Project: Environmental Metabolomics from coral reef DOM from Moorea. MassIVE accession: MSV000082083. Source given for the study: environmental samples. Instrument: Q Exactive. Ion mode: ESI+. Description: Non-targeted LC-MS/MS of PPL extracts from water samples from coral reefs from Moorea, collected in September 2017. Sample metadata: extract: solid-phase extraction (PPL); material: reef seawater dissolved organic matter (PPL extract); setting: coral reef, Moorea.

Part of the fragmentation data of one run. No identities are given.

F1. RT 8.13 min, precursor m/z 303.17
<productMz>81.0702 85.0651 88.0218 95.0856 105.0701 107.0857 109.1013 119.0858 121.1013 132.0808 133.1014 145.1016 157.1018 159.0921 159.1168 160.0760 170.0601 174.9530 183.1175 187.0875 197.1330 202.0865 219.1136 243.1010 243.1485 257.1538 285.1497 285.1855</productMz>
<I>6 7 8 5 5 5 5 7 5 5 6 7 6 39 5 30 5 15 5 7 5 100 30 5 13 7 7 6</I>

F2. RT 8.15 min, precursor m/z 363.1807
<productMz>93.0701 105.0700 107.0857 119.0856 133.1012 145.1015 157.1012 159.1168 183.1171 187.1123 197.1329 215.1086 225.1284 229.1230 239.1440 243.1383 257.1543 267.1379 271.1337 285.1490 299.1645 303.1590 313.1435 317.1749 331.1540 331.1904 345.1702 363.1799</productMz>
<I>29 28 32 27 34 30 30 27 26 28 30 26 33 31 26 33 38 27 37 46 29 28 27 34 34 26 53 100</I>

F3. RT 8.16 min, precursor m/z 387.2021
<productMz>83.0493 85.0285 95.0856 97.0649 111.0441 115.0754 123.0806 129.0547 141.0910 143.0704 161.0810 169.0861 187.0966 201.1122 227.1280 387.2017</productMz>
<I>18 2 4 7 98 21 2 27 3 21 11 20 3 100 11 22</I>

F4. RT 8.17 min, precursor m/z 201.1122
<productMz>81.0701 83.0494 95.0856 97.0649 111.0442 115.0755 123.1169 129.0547 141.0910 143.0704 161.0810 169.0861 201.1122</productMz>
<I>2 23 3 12 100 47 8 53 3 18 11 5 41</I>

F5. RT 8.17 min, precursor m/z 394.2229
<productMz>79.0545 93.0700 95.0856 105.0700 107.0856 121.1013 131.0857 135.0805 149.0963 177.0913 185.0963 199.1118 237.1277 239.1433 253.1589 263.1433 271.1693 281.1536 295.1691 297.1486 299.1641 313.1794 317.1749 323.1643 331.1903 341.1753 359.1858 377.1966</productMz>
<I>3 6 3 3 13 13 3 2 4 2 4 2 5 5 8 3 5 12 5 10 100 10 19 6 5 27 20 39</I>

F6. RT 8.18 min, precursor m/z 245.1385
<productMz>83.0494 85.0286 95.0857 101.0599 111.0442 123.0806 125.0963 129.0548 141.0912 147.0654 169.0862 187.0968 227.1283 245.1385</productMz>
<I>22 4 6 50 100 4 3 56 4 16 19 33 3 65</I>

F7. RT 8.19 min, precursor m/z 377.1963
<productMz>79.0545 93.0700 95.0857 105.0700 107.0857 121.1014 131.0857 135.0806 145.1015 149.0964 185.0965 199.1120 237.1279 239.1436 253.1592 263.1443 271.1695 281.1538 295.1692 297.1488 299.1642 313.1795 317.1750 323.1647 331.1898 341.1755 359.1860 377.1965</productMz>
<I>5 9 5 5 18 14 5 4 4 5 6 4 6 8 10 4 7 15 7 10 100 11 12 7 5 25 16 15</I>

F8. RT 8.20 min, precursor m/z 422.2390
<productMz>83.0494 97.0650 101.0599 111.0442 115.0755 129.0548 143.0705 161.0811 169.0862 187.0968 201.1124 227.1283 245.1387 387.2021</productMz>
<I>6 2 6 49 7 9 13 3 10 14 100 4 44 20</I>

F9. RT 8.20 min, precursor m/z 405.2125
<productMz>83.0494 95.0856 97.0649 101.0599 111.0442 115.0755 129.0548 143.0705 147.0655 161.0812 169.0862 187.0968 201.1124 227.1279 245.1386 387.2024</productMz>
<I>9 2 4 9 58 12 24 12 2 7 12 15 100 6 36 11</I>

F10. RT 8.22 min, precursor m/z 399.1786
<productMz>79.0544 81.0701 93.0701 95.0857 99.0918 105.0700 107.0858 109.0652 111.0441 119.0858 121.1014 133.1017 135.0806 145.1012 147.0809 159.0810 161.0962 173.0966 173.1331 175.0757 187.1125 211.1121 215.1586 230.0851 243.1394 350.1688 364.1848 399.1783</productMz>
<I>5 5 4 6 6 7 12 7 6 5 5 5 5 6 5 4 6 5 5 4 4 4 5 10 5 6 5 100</I>

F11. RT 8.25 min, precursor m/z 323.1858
<productMz>95.0857 105.0701 119.0857 121.0650 123.0807 131.0858 145.1015 147.0807 157.1015 159.1172 161.0964 169.1014 173.0965 185.1326 189.0913 199.1485 201.1642 209.1329 211.1486 213.0914 215.1435 227.1435 229.1591 245.1540 255.1384 273.1488 291.1591 305.1748</productMz>
<I>8 11 11 8 13 9 15 11 9 10 12 8 9 8 10 18 11 13 8 10 13 27 20 29 41 100 21 19</I>

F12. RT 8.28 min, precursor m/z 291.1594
<productMz>95.0857 101.0600 105.0701 107.0858 119.0857 131.0858 145.1015 149.0235 157.1015 159.1172 161.0966 171.1172 173.0967 185.0965 185.1326 203.1073 213.0916 213.1280 217.1228 227.1434 231.1015 231.1386 245.1545 255.1384 259.1333 273.1489 273.1843 291.1593</productMz>
<I>23 23 29 30 31 23 40 24 43 23 28 33 25 25 35 23 25 28 25 31 26 37 40 42 28 100 29 78</I>
